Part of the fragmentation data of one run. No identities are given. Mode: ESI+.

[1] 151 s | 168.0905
> 20 %	84.9592,168.0884
5–20 %	111.0788,112.0194,118.9966,121.0505,125.9843,131.9692,132.0950,141.0680,142.0680,143.9963,147.0368,150.1177,151.0257,151.0952,156.0578,162.0081

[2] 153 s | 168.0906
> 20 %	84.9597,112.0460,121.0531,125.0904,139.0732,148.0776,168.0880
5–20 %	82.0320,102.9696,123.0736,125.9895,132.1089,133.0238,143.9982,146.9912,149.0321,158.0004,166.0478

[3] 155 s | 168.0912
> 20 %	84.9602,109.0640,125.9859,150.1190
5–20 %	86.9549,93.0752,96.0307,120.9790,125.0915,132.1120,143.9979,144.9591,148.0709,150.1022,157.0203,162.0037,168.0895
≤ 5 %	149.1078

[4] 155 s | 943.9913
> 20 %	943.9959
5–20 %	123.0420,143.0437,247.9442,286.9756,315.8770,340.9739,359.0215,402.8521,404.0482,466.1087,543.8460,704.7298,712.9291,724.5240,742.7869,790.7242,837.5306

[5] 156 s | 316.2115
> 20 %	102.0907,171.0986,316.2097
5–20 %	123.1149
≤ 5 %	81.0687,84.0816,115.0372,128.1080,133.0473,159.0193,163.1494,177.0312,206.0799,216.9958,222.9412,230.0085,257.9844,295.0961

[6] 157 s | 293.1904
> 20 %	123.1157,178.0487,193.1363,225.1885,251.0817,293.1895
5–20 %	81.0690,102.0894,124.0905,157.9697,166.1565,202.9936,205.0695,217.0470,232.1678,237.1044,246.8588,249.0591

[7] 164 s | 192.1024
> 20 %	192.1002
5–20 %	126.9981,130.9980,133.0634,134.9737,135.0430,150.0899,150.9327,152.9258,164.0739,166.0009,167.9738
≤ 5 %	84.9557,159.9799,168.9824,183.0133

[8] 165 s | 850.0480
> 20 %	301.0717,451.9536,808.0067,850.0475
5–20 %	209.0975,254.9515,280.1049,326.2302,453.1870,531.3313,569.0611,622.9256,659.9602,669.9797,688.3134,690.9087,704.8159,740.9465

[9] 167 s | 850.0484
> 20 %	808.0181,809.0203,850.0512
5–20 %	237.9572,245.9360,247.9310,281.0891,301.0751,329.9557,365.9776,419.2928,481.0475,558.0627,603.9713,701.4016,728.9254,807.9415,812.5439

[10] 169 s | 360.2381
> 20 %	301.0746,360.2386
5–20 %	115.0836,137.0231,146.1148,181.9068,199.9688,201.0023,222.1141,223.0897,226.0079,259.1276,264.9643,271.8126,292.0529,300.3102,302.0793,338.0089

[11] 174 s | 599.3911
> 20 %	102.0903,599.3925
5–20 %	202.1090,205.9593,246.9580,298.2030,320.1805,325.0155,424.4542,448.8442,491.1135,519.4985,571.2753,591.9882
≤ 5 %	337.2114,385.2673,459.1772,567.8314

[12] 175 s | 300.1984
> 20 %	102.0904,123.1156,145.0503,193.1375,202.1064,216.1292,300.1991
5–20 %	79.0507,81.0697,128.1093,150.8293,159.0651,169.7929,194.1412,206.1456,207.1527,209.9004,258.0608

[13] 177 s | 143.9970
> 20 %	84.9583,85.0625,126.0987
5–20 %	83.0111,83.0844,89.0083,102.0091,115.9589,125.9854,127.0379,128.0692,128.9484

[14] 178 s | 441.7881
> 20 %	202.1064,295.1956,313.7054,356.9903,366.9149,379.0074,441.7905
5–20 %	85.1018,102.0915,175.8044,182.9903,252.0483,253.0543,335.2167,349.9931,353.9848,367.8440,369.1412

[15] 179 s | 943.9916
> 20 %	943.9905
5–20 %	184.1656,186.0477,247.9139,311.1111,312.9042,340.3604,397.9887,402.8703,406.1610,459.0823,566.8033,643.8962,693.9207,718.2324,765.2569,774.6652,917.2704

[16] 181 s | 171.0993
> 20 %	171.0978
5–20 %	77.0165,79.0537,84.9593,97.1007,102.0190,104.0107,110.0621,111.0759,125.0956,128.9904,129.0699,130.9655,131.9282,150.0191,155.1083
≤ 5 %	148.0691,162.0057

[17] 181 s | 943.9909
> 20 %	943.9970
5–20 %	135.0031,150.9678,373.0504,386.7845,423.0854,496.0867,502.8440,601.7452,672.0534,688.8965,699.2700,715.0380,744.8299,824.5698,842.3267,884.0535,910.3919

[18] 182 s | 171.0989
> 20 %	171.0988
5–20 %	81.0712,83.0833,84.9576,88.9062,111.1146,113.9856,114.9419,122.0185,125.0964,130.9664,131.9306,149.9424,152.9529,169.0312
≤ 5 %	152.0974,164.8333

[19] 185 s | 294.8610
> 20 %	84.0792,102.0899,143.0945,165.1100,165.9465,202.1076,203.1109,216.1214,235.0920,245.0339,250.1549,253.0652,293.1409,294.8610
5–20 %	99.0421,128.1084,159.0605,234.1735

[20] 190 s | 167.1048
> 20 %	84.9593,125.9837,167.1077
5–20 %	104.9393,124.0875,139.1128,142.9651,149.1159,161.9768,162.0002
≤ 5 %	105.0343

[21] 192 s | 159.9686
> 20 %	101.0598,129.0532
5–20 %	77.0095,113.9691,128.0264,129.9534,135.9479,141.9647,148.0432,159.9669
≤ 5 %	98.9843,99.9829,113.9382,118.0504,118.0837,125.1696,130.0600,148.9699

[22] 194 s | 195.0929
> 20 %	109.0621,138.0671,152.9512,195.0947
5–20 %	83.0114,108.1017,111.1140,133.0839,135.0038,135.0476,139.0727,155.0477,159.9974,160.0427,164.9764,171.0072,177.0218,177.0567

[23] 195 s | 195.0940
> 20 %	135.0446,136.0771,137.0469,154.1215,162.0027,195.0909
5–20 %	98.9868,109.9261,131.0002,134.9397,151.0109,153.1052,154.9803,159.0252,161.0120,170.9669
≤ 5 %	138.0602

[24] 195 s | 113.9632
> 20 %	113.9649
5–20 %	90.0220,90.9481,95.0513,99.0253,108.9598

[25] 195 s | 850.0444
> 20 %	807.9944
5–20 %	147.9500,161.0191,228.9073,312.9117,322.8084,330.0038,428.6712,432.1550,450.1792,485.7726,563.9714,596.2709,675.9841,680.4042,695.9966,738.7494,850.0567

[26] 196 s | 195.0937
> 20 %	135.0435,195.0903
5–20 %	83.0490,98.9828,111.9675,113.0607,130.0183,134.9608,138.0522,138.0620,145.8986,149.0163,151.0785,153.0861,154.1222,154.9305,170.9451,179.0557

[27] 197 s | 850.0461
> 20 %	807.9951
5–20 %	123.0353,186.0970,204.9993,245.9329,247.9330,270.1677,350.9536,352.7694,384.3882,516.9031,532.0293,584.8754,600.8649,629.8305,641.2563,809.0152,818.4510

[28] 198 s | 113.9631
> 20 %	113.9633
5–20 %	90.9459

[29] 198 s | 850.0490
> 20 %	807.9975
5–20 %	185.0534,206.8498,227.1142,227.9271,228.9037,248.9132,505.4083,546.6846,597.4512,620.8408,675.9808,716.7346,718.3672,742.7027,807.8963,809.0154,810.0208

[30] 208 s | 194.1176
> 20 %	79.0525,117.0198,124.0814,153.0441,156.0383,166.0833,185.0216,194.1192
5–20 %	95.0857,105.0354,135.0456,138.0609,139.0039,146.9981,153.1464,170.9840,174.9936,175.0565

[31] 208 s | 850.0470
> 20 %	173.9929,727.8694,808.0020,809.0018
5–20 %	83.0203,122.0582,140.0699,215.1102,276.0176,317.9794,516.8217,537.3098,543.0424,573.9642,633.8193,647.2888,693.2259,735.2885

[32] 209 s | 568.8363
> 20 %	230.1151
5–20 %	198.1277,208.9505,277.0123,321.1344,331.0268,333.0488,338.9148,361.0480,365.4214,371.2015,392.9521,409.1483,447.1890,485.1211,508.9355,532.0985,567.3076

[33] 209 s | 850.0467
> 20 %	808.0040
5–20 %	243.9356,291.8179,300.8276,319.9404,444.0172,450.7942,451.9611,506.9816,549.7957,578.9488,655.9728,675.9702,680.8053,713.8384,777.5270,809.0120,810.0023

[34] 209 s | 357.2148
> 20 %	123.1152,143.0930,159.0626,216.1243,250.1543,357.2113
5–20 %	99.0435,109.0621,140.1437,150.9211,166.1207,189.9954,202.0971,251.1729,253.1609,296.0391,309.7055,341.7391

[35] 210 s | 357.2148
> 20 %	143.0932,216.1249,250.1553,357.2158
5–20 %	115.0362,123.1154,145.0450,159.0631,202.1063,217.1243,263.1687
≤ 5 %	81.0701,99.0423,124.1182,162.0716,203.1238,234.0395,335.9466

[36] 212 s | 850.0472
> 20 %	807.9976,808.9923,850.0522
5–20 %	83.0217,175.0353,195.0868,233.0897,242.7851,292.9250,403.8015,483.3906,496.2932,502.3904,523.9467,564.9430,585.2840,618.8691,704.5073

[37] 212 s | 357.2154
> 20 %	202.1077,216.1239,250.1562,357.2142
5–20 %	101.0575,115.0359,123.1149,143.0931,145.0475,251.1587,272.0160,298.0248,324.2039
≤ 5 %	81.0663,199.0763,203.1114,245.1507,310.0956

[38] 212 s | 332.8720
> 20 %	81.0701,101.0195,102.0888,123.1156,143.0929,159.0646,184.9904,202.1094,216.1264,250.1560,261.8266,319.0471
5–20 %	84.0792,123.0143,208.0633,209.9830,261.0007,331.2048

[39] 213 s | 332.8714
> 20 %	84.0806,123.1184,143.0945,145.0495,159.0654,202.1100,203.1097,216.1226,250.1464,270.8383,291.1955,324.2145
5–20 %	174.9582,190.1237,215.0744,239.0064,270.1674,332.8691

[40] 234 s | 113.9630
> 20 %	88.0230,90.9474,113.9638
5–20 %	89.9433,99.0060,104.0100,108.9559

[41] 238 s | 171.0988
> 20 %	84.9570,118.0407,171.0986
5–20 %	97.0037,106.0356,107.0819,110.0701,110.9719,125.0950,132.9661,150.0417,157.0710,159.0016
≤ 5 %	128.9873

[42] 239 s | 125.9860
> 20 %	84.9578
5–20 %	79.0182,85.0030,102.9176,102.9712

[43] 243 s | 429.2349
> 20 %	143.0934,145.0500,159.0640,202.1078,216.1191,222.0062,250.1533,322.1741,322.6790,323.1744,343.9918,348.9840,349.0616,356.2081,372.9264,429.2331
5–20 %	80.9481,334.9510

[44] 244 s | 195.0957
> 20 %	89.0559,121.0775,134.9578,135.0457,172.0663,195.0995
5–20 %	95.0488,107.0429,109.0264,116.9980,134.8861,139.0079,140.0757,152.0869,153.0272,153.1344,157.0199,191.1036

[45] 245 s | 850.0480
> 20 %	807.9934
5–20 %	173.9903,233.9041,246.9207,247.9358,318.7842,339.9491,427.0535,494.8186,512.8437,523.9445,543.9343,557.0632,625.1053,633.2755,750.7600,808.9980,835.9368

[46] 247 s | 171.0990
> 20 %	105.0050,128.9851,153.0890,171.1015
5–20 %	101.9325,113.0418,113.9417,118.0292,122.0221,125.0972,129.9347,129.9769,130.0051,138.0446,150.0110,155.9734,156.9574,165.0271

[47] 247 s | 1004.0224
> 20 %	943.9929
5–20 %	83.0211,126.0515,175.0390,234.9258,324.9567,330.8451,448.9870,459.2992,595.0201,616.8839,672.8334,751.8845,782.4646,793.3698,805.1556,943.9044,944.9855

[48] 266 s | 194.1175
> 20 %	194.1143
5–20 %	81.0326,90.0426,123.0808,132.9672,134.9236,134.9992,135.0256,135.0452,136.0468,138.0228,138.0698,145.0175,147.0012,151.9557,164.0643,170.9855,183.0227

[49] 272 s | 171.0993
> 20 %	84.9617,149.9370,171.1007
5–20 %	79.0530,86.1083,87.0452,88.0107,92.0085,96.0911,112.9583,115.0213,117.0045,118.9973,148.0667,152.0081,157.0713

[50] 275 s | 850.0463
> 20 %	445.0145,675.9725,807.9913
5–20 %	80.9456,84.0221,138.0581,151.0051,232.9167,244.9233,277.0116,367.0433,504.8758,672.4189,712.7460,726.3625,772.8136,808.9951,850.0497

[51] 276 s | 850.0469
> 20 %	808.0123,809.0056,850.0350
5–20 %	100.1166,171.9988,174.8702,209.0482,244.9253,428.7805,461.7936,543.9606,556.4765,655.9838,690.3712,702.8636,749.8246,759.7128,812.9794

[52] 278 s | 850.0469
> 20 %	125.0011,320.9088,675.9804,807.9984,809.0180
5–20 %	164.9329,212.9282,226.9542,276.7773,304.9176,319.8564,513.9595,566.7133,652.8234,655.8139,660.9964,689.6429,826.4855

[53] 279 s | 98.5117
> 20 %	87.0039,96.0089
5–20 %	77.9990,95.0070

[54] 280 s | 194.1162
> 20 %	98.9867,135.0410,194.1183
5–20 %	89.0588,107.0475,107.9570,138.0684,138.9971,139.0634,158.9860,170.9871,171.0718,172.9919,175.1123,182.0698,191.0650
≤ 5 %	137.0489

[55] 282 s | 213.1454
> 20 %	213.1465
5–20 %	84.9570,89.0377,109.0658,109.0990,123.0826,124.9998,135.0500,141.0756,144.0015,147.8824,149.9359,151.1109,162.0095,178.0724,184.9975,191.0689,195.1328

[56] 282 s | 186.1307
> 20 %	84.9593,145.1028,163.1149,164.1159,166.0625,186.1275
5–20 %	80.9473,98.9839,102.0527,109.0472,116.9717,143.9994,146.9636,152.9516,167.9813,181.0149,181.1290,182.1249

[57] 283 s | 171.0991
> 20 %	171.0986
5–20 %	82.0122,84.9596,97.0079,110.1023,111.0792,125.0596,131.9279,134.9809,135.0797,136.9975,138.0211,150.0151,153.0914,153.1268,153.9278,155.0890,165.0070

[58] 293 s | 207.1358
> 20 %	207.1373
5–20 %	80.9168,80.9477,87.0435,100.9889,101.9833,120.9471,128.0709,143.9938,146.1031,149.0964,153.9316,161.0113,163.0168,164.9828,165.0126,173.1562,182.9972

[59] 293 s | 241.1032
> 20 %	123.0824,139.9868,241.1030
5–20 %	94.0147,139.9707,141.9651,157.9891,161.0138,167.9879,189.0300,198.9651,216.9492,219.2248,222.0664,223.1718,239.0563

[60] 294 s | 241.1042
> 20 %	241.1045
5–20 %	116.0124,125.0539,138.9903,140.0028,141.9620,150.0042,155.0511,156.1384,157.9719,177.0186,181.9839,183.1424,185.9753,189.0048,223.1410,237.0744,238.9273

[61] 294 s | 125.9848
> 20 %	84.9580,97.9905,102.9677
5–20 %	88.0214

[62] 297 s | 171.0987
> 20 %	100.0810,131.9319,160.0499,171.0981
5–20 %	99.0801,104.0075,111.0776,115.9633,117.9488,122.0172,130.0495,136.9527,149.9399,152.9474,155.9774,165.9996

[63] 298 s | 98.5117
> 20 %	87.0036,96.0106
5–20 %	86.0047,94.0250,97.0081
≤ 5 %	87.0674

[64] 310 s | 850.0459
> 20 %	807.9999
5–20 %	105.0617,153.9776,159.0670,206.0426,208.1129,224.8665,233.9750,236.8032,246.0490,358.9898,376.8053,469.9579,495.0222,524.9655,555.9236,809.0067,850.0480

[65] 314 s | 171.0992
> 20 %	171.0999
5–20 %	83.0872,84.9582,95.0865,96.0775,100.0779,107.0852,128.1018,129.0594,130.0074,131.9270,133.0189,141.9332,149.0760,150.0740,162.0062,165.0076

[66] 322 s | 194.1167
> 20 %	138.0662,194.1197
5–20 %	98.9864,107.0481,123.0428,129.9892,132.9893,135.0424,138.9853,149.0778,153.9484,159.0497,165.0068,167.9446,169.0087,170.9865,177.0195,188.9560

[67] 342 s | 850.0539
> 20 %	129.1019,807.9950
5–20 %	110.0669,149.0175,228.9057,243.9398,245.1352,287.0209,453.9320,563.9448,599.3555,657.9547,690.1122,745.4854,808.9936,829.9206,841.3275,847.2975

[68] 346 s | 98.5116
> 20 %	87.0029,88.0217,96.0084
5–20 %	74.9747,77.9957,82.9969

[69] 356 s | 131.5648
> 20 %	86.0952,90.9033
5–20 %	113.9674,118.0546,120.0553,122.0354,124.0548
≤ 5 %	129.0595

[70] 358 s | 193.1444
> 20 %	82.0684,83.0725,84.0822,117.0925,132.0035,134.9602,135.0407,150.9353,152.9298,157.0217,171.0353
5–20 %	128.0531,129.9128,150.0120,152.9670,174.0419,177.0293,189.0200

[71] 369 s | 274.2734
> 20 %	255.2448,274.2770
5–20 %	98.9861,99.9787,123.0749,128.9857,141.0889,156.0065,161.0140,183.0797,192.9206,198.0196,205.0358,238.9158,256.2539,262.8641,263.0780,272.2587

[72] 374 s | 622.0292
> 20 %	622.0305
5–20 %	477.9978,540.0018
≤ 5 %	125.0324,227.9271,247.9315,269.9410,290.9358,309.9500,331.9463,352.9405,413.9776,415.9658,455.9963,475.9984,558.0508,582.1183,613.7231

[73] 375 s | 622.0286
> 20 %	622.0306
5–20 %	269.9388,455.9930,477.9919,494.0411,539.9988
≤ 5 %	204.9706,227.9389,247.9383,268.9226,279.1075,309.9469,331.9579,349.9613,388.9051,458.4287,476.9961,546.2173

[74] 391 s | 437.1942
> 20 %	437.1945
5–20 %	86.0971,163.0110,169.0157,169.1233,192.8470,203.0223,205.1242,207.1040,222.0442,227.9531,231.0901,277.0523,306.9938,319.1953,327.8627,366.8991,366.9891

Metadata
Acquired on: maXis 4G
Study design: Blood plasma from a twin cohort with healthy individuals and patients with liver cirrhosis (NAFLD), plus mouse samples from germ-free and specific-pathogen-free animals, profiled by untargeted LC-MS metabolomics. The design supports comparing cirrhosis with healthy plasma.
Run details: run type: blank
Dataset: Nobel twin study blood plasma
Tags: blood, serum, twins, NAFLD, Cirrhosis
Repository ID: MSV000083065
